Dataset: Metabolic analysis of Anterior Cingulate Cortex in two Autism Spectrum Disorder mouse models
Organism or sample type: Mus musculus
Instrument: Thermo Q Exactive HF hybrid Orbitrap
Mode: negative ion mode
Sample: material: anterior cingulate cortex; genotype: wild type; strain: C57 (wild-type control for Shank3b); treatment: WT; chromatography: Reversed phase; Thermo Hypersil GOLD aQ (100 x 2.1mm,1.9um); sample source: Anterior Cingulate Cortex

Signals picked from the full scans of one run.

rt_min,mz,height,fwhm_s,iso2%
2.00,108.0207,7.2e5,12,-
2.00,136.0288,6.3e5,13,-
2.00,310.9940,4.2e5,14,-
2.00,427.9326,2.4e5,14,-
2.00,206.9826,2.4e5,13,-
2.00,404.0041,2.1e5,9,-
2.00,487.9541,1.7e5,12,-
2.00,193.9637,1.3e5,45,-
2.01,252.9678,1.2e6,13,-
2.01,326.9894,7.9e5,12,-
2.01,236.0394,2.4e5,3,-
2.01,116.9525,2.3e5,6,-
2.01,235.9119,1.9e5,3,-
2.01,116.9073,1.8e5,2,-
2.01,224.9470,1.6e5,14,-
2.01,133.0161,1.6e5,11,-
2.01,254.9656,1.5e5,13,-
2.01,241.2178,1.3e5,654,-
2.01,403.0063,1.3e5,10,-
2.01,235.9563,1.3e5,13,-
2.01,173.0823,1.2e5,12,-
2.01,426.9349,1.2e5,14,-
2.01,332.9756,1.0e5,13,-
2.02,237.9169,3.5e5,43,-
2.02,152.0239,2.4e5,11,-
2.02,150.0188,1.9e5,12,-
2.02,483.1176,1.2e5,15,-
2.03,311.9916,5.0e5,14,-
2.03,118.9273,4.5e5,78,-
2.03,235.9050,2.0e5,3,-
2.03,267.9651,1.0e5,13,-
2.03,117.0561,2.9e5,7,-
2.04,379.1015,1.5e5,5,-
2.06,236.0430,1.7e5,4,-
2.07,116.9057,2.5e5,11,-
2.08,253.2180,1.2e5,573,-
2.08,235.9871,1.6e5,6,-
2.15,306.0587,5.2e5,13,-
2.16,368.9845,1.6e5,14,-
2.16,236.9774,1.2e6,494,-
2.16,130.9446,8.3e5,22,-
2.16,279.0395,4.8e5,13,37
2.16,122.0252,4.0e5,201,-
2.16,236.0426,2.6e5,2,-
2.16,116.9525,2.3e5,2,-
2.16,235.9123,2.0e5,2,-
2.16,116.9073,1.8e5,2,-
2.16,235.0443,1.6e5,2,-
2.16,211.9291,1.4e5,317,-
2.16,130.1154,1.4e5,2,-
2.16,234.9148,1.3e5,2,-
2.16,130.0624,1.0e5,2,-
2.17,386.9953,3.0e5,14,-
2.17,200.0568,2.2e5,14,-
2.18,342.9882,3.7e5,15,-
2.18,360.9985,3.2e5,15,13
2.18,235.9077,2.7e5,10,-
2.18,110.0251,2.3e5,15,-
2.18,289.0683,2.2e5,13,-
2.18,375.0144,2.1e5,10,-
2.18,234.9104,1.7e5,10,-
2.18,325.0663,1.3e5,13,-
2.19,303.0841,3.8e5,15,-
2.20,360.0014,4.1e5,13,-
2.20,359.0038,4.0e5,13,-
2.20,355.9101,2.8e5,169,-
2.20,131.9448,1.0e5,20,-
2.20,236.0380,2.9e5,7,-
2.20,116.9512,2.4e5,9,-
2.21,235.0399,1.8e5,15,-
2.21,410.9388,2.8e5,279,-
2.21,235.9123,2.1e5,3,-
2.21,181.0511,1.8e5,9,-
2.21,234.9148,1.3e5,3,-
2.22,240.9689,2.6e5,405,-
2.23,116.9319,1.9e5,2,-
2.24,411.9366,4.5e5,296,-
2.25,217.0036,7.2e5,320,-
2.25,237.9731,2.4e5,337,-
2.25,176.9611,1.2e5,321,-
2.25,297.2444,1.0e5,495,-
2.27,282.2526,1.8e5,587,-
2.28,269.2126,1.0e5,499,-
2.28,235.9627,1.0e5,3,-
2.28,236.0428,2.2e5,2,-
2.29,116.9240,1.1e5,2,-
2.30,248.0238,1.5e5,8,-
2.30,132.0920,1.2e5,7,-
2.31,247.0265,6.3e5,8,-
2.31,246.0287,3.9e5,8,-
2.31,377.1235,2.9e5,5,-
2.31,116.9522,2.4e5,4,-
2.31,378.1212,5.2e5,6,-
2.31,308.0443,4.7e5,7,21
2.31,440.9995,1.9e5,8,-
2.32,116.9214,4.9e5,7,-
2.32,293.0322,3.9e5,8,-
2.33,483.0103,2.0e5,8,-
2.33,484.0082,1.4e5,7,-
2.33,389.0509,1.2e5,8,-
2.33,441.9973,2.3e5,8,-
2.33,265.0370,1.2e5,9,-
2.33,234.9151,1.2e5,5,-
2.33,258.9586,1.1e5,6,-
2.34,212.0909,3.5e5,8,-
2.34,292.0343,1.4e5,8,-
2.34,272.0995,1.2e5,8,-
2.35,130.1137,3.7e5,2,-
2.35,236.0361,2.1e5,5,-
2.37,116.9065,2.3e5,9,-
2.37,130.0828,1.7e5,5,-
2.38,116.9227,3.3e5,2,-
2.39,116.9329,2.2e5,7,-
2.40,234.9137,1.6e5,3,-
2.40,234.9621,1.2e5,50,-
2.40,238.9693,9.2e5,470,-
2.40,413.9320,2.3e5,281,-
2.41,229.0392,1.8e5,11,-
2.42,121.0299,7.1e5,32,-
2.43,412.9341,3.5e5,298,-
2.43,174.9551,5.7e5,296,-
2.44,357.9048,1.2e5,63,-
2.45,235.9060,2.5e5,3,-
2.45,116.9507,1.6e5,3,-
2.45,449.8992,1.4e5,196,-
2.46,236.0386,2.9e5,3,-
2.46,116.9523,1.9e5,1,-
2.46,176.9708,1.9e5,295,-
2.47,220.9607,4.8e5,305,-
2.47,356.9077,2.7e5,94,-
2.48,191.9843,7.9e5,459,-
2.48,368.9279,5.9e5,295,-
2.49,235.0439,1.5e5,3,-
2.50,372.9194,1.7e5,262,-
2.52,236.0366,2.5e5,2,-
2.52,235.0394,1.7e5,2,-
2.54,371.9206,6.7e5,301,-
2.54,236.0427,2.4e5,6,-
2.55,234.9878,1.6e5,71,-
2.55,235.9881,2.3e5,55,-
2.55,234.9900,1.5e5,61,-
2.56,222.9560,2.0e5,291,-
2.56,235.9046,1.9e5,4,-
2.56,175.9630,1.2e5,340,-
2.56,414.9306,1.1e5,119,-
2.57,211.9198,4.3e5,297,-
2.57,448.9014,2.7e5,225,-
2.57,116.9072,1.5e5,4,-
2.58,221.9586,9.8e5,315,-
2.58,447.9036,2.7e5,212,-
2.58,190.9864,1.7e5,418,-
2.58,219.1072,1.2e5,10,-
2.59,234.9077,1.4e5,4,-
2.63,287.9950,3.4e5,297,-
2.64,234.9078,1.2e5,3,-
2.65,116.9069,2.0e5,3,-
2.65,373.9183,1.2e5,187,-
2.66,177.9687,1.2e6,310,-
2.66,166.0514,1.4e5,15,-
2.66,235.9118,2.3e5,3,-
2.68,446.9056,1.1e5,187,-
2.69,116.9055,2.0e5,4,-
2.70,235.9058,2.3e5,1,-
2.70,234.9084,1.4e5,1,-
2.71,176.9507,2.2e5,308,-
2.72,116.9512,2.0e5,3,-
2.72,235.9122,2.0e5,2,-
2.72,116.9072,1.4e5,1,-
2.73,476.0944,3.1e5,16,-
2.73,237.9781,1.8e5,102,-
2.74,116.9323,2.4e5,3,-
2.74,236.0361,2.0e5,3,-
2.75,116.9056,2.0e5,3,-
2.75,236.0433,1.9e5,2,-
2.75,235.0451,1.1e5,2,-
2.76,236.0404,2.7e5,9,-
2.77,235.0413,1.7e5,3,-
2.79,271.9410,9.6e5,326,-
2.80,207.9528,1.2e5,341,-
2.80,234.9138,1.6e5,3,-
2.80,235.0445,1.2e5,2,-
2.81,116.9527,1.8e5,7,-
2.82,116.9056,2.0e5,4,-
2.82,234.9099,1.7e5,4,-
2.83,235.0374,1.1e5,2,-
2.83,236.0367,2.5e5,2,-
2.84,235.0408,1.6e5,3,-
2.84,129.0562,2.6e5,195,-
2.84,245.9842,1.8e5,304,-
2.85,234.9149,1.1e5,3,-
2.86,116.9513,2.0e5,4,-
2.86,235.9045,1.5e5,3,-
2.88,235.9084,2.8e5,12,-
2.89,235.9116,2.4e5,4,-
2.91,236.0360,2.0e5,1,-
2.91,235.0375,1.2e5,3,-
2.92,236.0425,2.5e5,6,-
2.92,235.0434,1.6e5,4,-
2.97,116.9066,2.1e5,8,-
2.99,235.0411,1.7e5,11,-
3.01,235.9118,2.4e5,5,-
3.01,234.9144,1.6e5,8,-
3.04,124.0408,2.6e5,349,-
3.04,235.9056,2.3e5,6,-
3.04,236.0430,1.8e5,2,-
3.04,116.9529,1.8e5,2,-
3.04,235.0447,1.1e5,2,-
3.05,266.9918,2.4e5,3,-
3.05,234.9085,1.5e5,6,-
3.07,267.0605,1.4e5,2,-
3.08,266.9997,2.0e5,6,-
3.12,116.9065,2.4e5,2,-
3.12,267.1578,1.7e5,2,-
3.12,236.0357,1.5e5,1,-
3.12,235.9082,2.6e5,22,-
3.12,234.9107,1.6e5,22,-
3.13,114.9345,7.6e5,675,-
3.13,143.0718,2.4e5,590,-
3.15,116.9308,2.8e5,4,-
3.16,267.1529,2.9e5,10,-
3.16,116.9516,2.5e5,16,-
3.16,268.0712,2.5e5,11,-
3.17,116.9530,1.9e5,2,-
3.17,267.0606,1.6e5,4,-
3.20,267.1500,3.5e5,3,-
3.22,116.9235,2.5e5,5,-
3.23,280.2370,1.4e5,547,-
3.23,116.9055,2.6e5,11,-
3.25,384.0129,6.3e5,23,-
3.26,154.9478,1.0e5,325,-
3.27,135.0317,4.6e5,22,5
3.27,195.9062,3.6e5,33,-
3.27,430.0185,1.7e5,24,-
3.27,592.0736,1.6e5,12,-
3.27,285.2716,1.5e5,606,-
3.27,234.9898,1.3e5,10,-
3.27,429.0209,1.3e5,22,-
3.27,234.9621,1.0e5,41,-
3.28,235.9123,1.7e5,4,-
3.28,240.8713,1.2e5,102,-
3.28,535.1554,5.4e5,13,-
3.28,385.0106,1.6e5,14,-
3.28,499.9544,1.3e5,24,-
3.28,234.9890,1.0e5,4,-
3.29,366.9994,3.2e5,14,-
3.29,383.0152,2.9e5,23,-
3.29,192.9118,1.2e5,30,-
3.29,445.0319,5.6e5,23,-
3.29,349.0773,4.3e5,23,-
3.29,267.1526,3.9e5,3,-
3.29,330.0700,1.1e5,13,-
3.29,234.9147,1.1e5,4,-
3.30,411.0066,1.6e5,13,-
3.30,116.9512,2.5e5,5,-
3.30,501.9497,1.2e5,22,-
3.31,266.9998,2.7e5,5,-
3.31,285.8885,1.9e5,269,-
3.31,235.0401,1.5e5,6,-
3.31,500.9519,1.5e5,23,-
3.31,118.9331,1.4e5,355,-
3.31,316.8909,2.2e5,46,-
3.31,392.9960,1.7e5,20,-
3.33,267.1570,2.6e5,4,-
3.33,196.9027,1.4e5,31,-
3.33,235.0444,1.3e5,5,-
3.36,116.9309,2.6e5,6,-
3.38,266.9901,1.1e5,3,-
3.38,236.0365,1.8e5,2,-
3.39,234.9141,1.3e5,2,-
3.40,116.9069,2.3e5,3,-
3.40,116.9524,2.3e5,4,-
3.40,235.9116,2.1e5,3,-
3.40,234.9878,1.3e5,49,-
3.40,167.9300,1.1e5,216,-
3.41,159.8943,3.9e5,259,-
3.41,235.9043,1.3e5,3,-
3.43,234.9884,1.3e5,10,-
3.44,235.9122,1.6e5,1,-
3.44,121.0299,7.1e5,48,-
3.44,116.9511,2.2e5,3,-
3.45,116.9312,2.5e5,2,-
3.45,116.9056,2.1e5,2,-
3.48,116.9070,1.9e5,3,-
3.48,237.9780,1.8e5,28,-
3.48,134.0477,3.4e5,23,-
3.49,283.0888,2.2e5,23,-
3.50,116.9519,1.9e5,3,-
3.50,235.0391,1.4e5,3,-
3.51,116.9070,1.9e5,2,-
3.51,116.9527,1.8e5,3,-
3.53,399.0238,1.1e5,14,-
3.53,235.9119,1.9e5,3,-
3.55,235.9060,2.1e5,3,-
3.56,116.9070,1.9e5,4,-
3.57,235.0442,1.3e5,2,-
3.58,234.9097,1.5e5,3,-
3.58,236.0425,2.1e5,6,-
3.59,365.1360,2.8e5,13,-
3.61,236.0393,2.5e5,9,-
3.61,116.9519,2.0e5,3,-
3.61,259.1305,1.5e5,9,-
3.63,116.9529,1.3e5,1,-
3.63,235.0448,1.0e5,1,-
3.63,116.9056,2.0e5,3,-
3.64,235.9078,2.6e5,3,-
3.64,234.9105,1.6e5,2,-
3.64,236.0358,1.8e5,1,-
3.64,235.0376,1.2e5,1,-
3.65,236.0396,2.5e5,8,-
3.65,235.0412,1.6e5,8,-
3.66,121.0299,6.6e5,5,-
3.66,229.9305,2.1e5,247,-
3.67,235.9047,1.3e5,2,-
3.68,116.9068,1.9e5,3,-
3.69,121.0299,6.6e5,3,-
3.71,235.9115,2.2e5,3,-
3.71,116.9520,1.9e5,4,-
3.71,234.9142,1.4e5,4,-
3.73,235.9056,1.9e5,4,-
3.77,121.0299,6.9e5,10,-
3.78,116.9234,2.1e5,3,-
3.78,116.9511,1.9e5,4,-
3.79,235.0384,1.3e5,6,-
3.79,116.9344,1.1e5,1,-
3.79,234.9091,1.4e5,4,-
3.81,236.0373,2.5e5,7,-
3.81,235.9114,2.1e5,2,-
3.81,116.9071,1.6e5,2,-
3.82,236.0433,1.9e5,2,-
3.84,116.9057,1.8e5,3,-
3.88,236.0406,2.5e5,7,-
3.88,235.0423,1.6e5,7,-
3.91,236.0439,1.4e5,3,-
3.93,234.9139,1.3e5,6,-
3.95,235.9047,1.4e5,4,-
3.97,112.0520,4.5e5,139,-
3.97,235.9081,2.5e5,13,-
3.97,234.9109,1.6e5,17,-
3.97,187.0981,3.4e5,8,-
3.97,116.9065,2.2e5,9,-
3.98,235.9117,1.9e5,3,-
3.99,121.0299,7.2e5,3,-
4.00,116.9510,2.1e5,2,-
4.00,236.0367,2.0e5,2,-
4.00,116.9051,1.7e5,2,-
4.00,235.0380,1.2e5,6,-
4.00,121.0299,8.2e5,1,-
4.02,116.9215,2.9e5,23,-
4.02,116.9522,2.0e5,3,-
4.02,234.8656,1.2e5,261,-
4.04,116.9231,2.5e5,2,-
4.05,116.9313,2.4e5,2,-
4.05,330.5757,1.4e5,9,-
4.05,116.9056,2.2e5,3,-
4.05,236.0359,1.7e5,1,-
4.05,235.0377,1.1e5,1,-
4.07,236.0429,2.0e5,4,-
4.07,235.0446,1.3e5,4,-
4.08,121.0299,1.0e6,3,-
4.09,235.9115,2.0e5,7,-
4.09,234.9141,1.3e5,7,-
4.10,116.9065,2.1e5,2,-
4.10,116.9501,1.0e5,1,-
4.10,234.9621,1.0e5,45,-
4.14,116.9527,1.8e5,4,-
4.14,236.0355,1.6e5,3,-
4.18,161.8945,2.5e5,253,-
4.20,121.0299,7.4e5,3,-
4.20,116.9322,1.8e5,6,-
4.22,160.8932,4.2e5,265,-
4.24,235.9078,2.4e5,4,-
4.24,116.9057,2.1e5,3,-
4.24,234.9104,1.6e5,4,-
4.25,236.0429,2.1e5,3,-
4.25,235.0448,1.3e5,4,-
4.25,156.8953,3.6e5,256,-
4.26,236.0398,2.5e5,6,-
4.28,162.8939,6.0e5,260,-
4.30,116.9233,2.0e5,3,-
4.30,235.9122,1.8e5,5,-
4.30,116.9072,1.5e5,3,-
4.30,234.9147,1.1e5,6,-
4.32,235.0445,1.2e5,4,-
4.34,116.9519,2.1e5,8,-
4.35,409.8303,1.3e5,246,-
4.35,116.9057,2.1e5,7,-
4.35,236.0433,1.4e5,2,-
4.38,235.9058,2.1e5,3,-
4.38,234.9083,1.3e5,3,-
4.38,236.0370,2.3e5,3,-
4.38,235.0388,1.4e5,3,-
4.41,236.0425,2.2e5,2,-
4.41,235.9121,1.7e5,3,-
4.41,116.9312,1.7e5,2,-
4.41,116.9073,1.4e5,3,-
4.41,234.9145,1.2e5,6,-
4.42,235.0417,1.5e5,5,-
4.48,116.9522,2.0e5,3,-
4.48,235.0388,1.4e5,6,-
4.51,236.0353,1.2e5,2,-
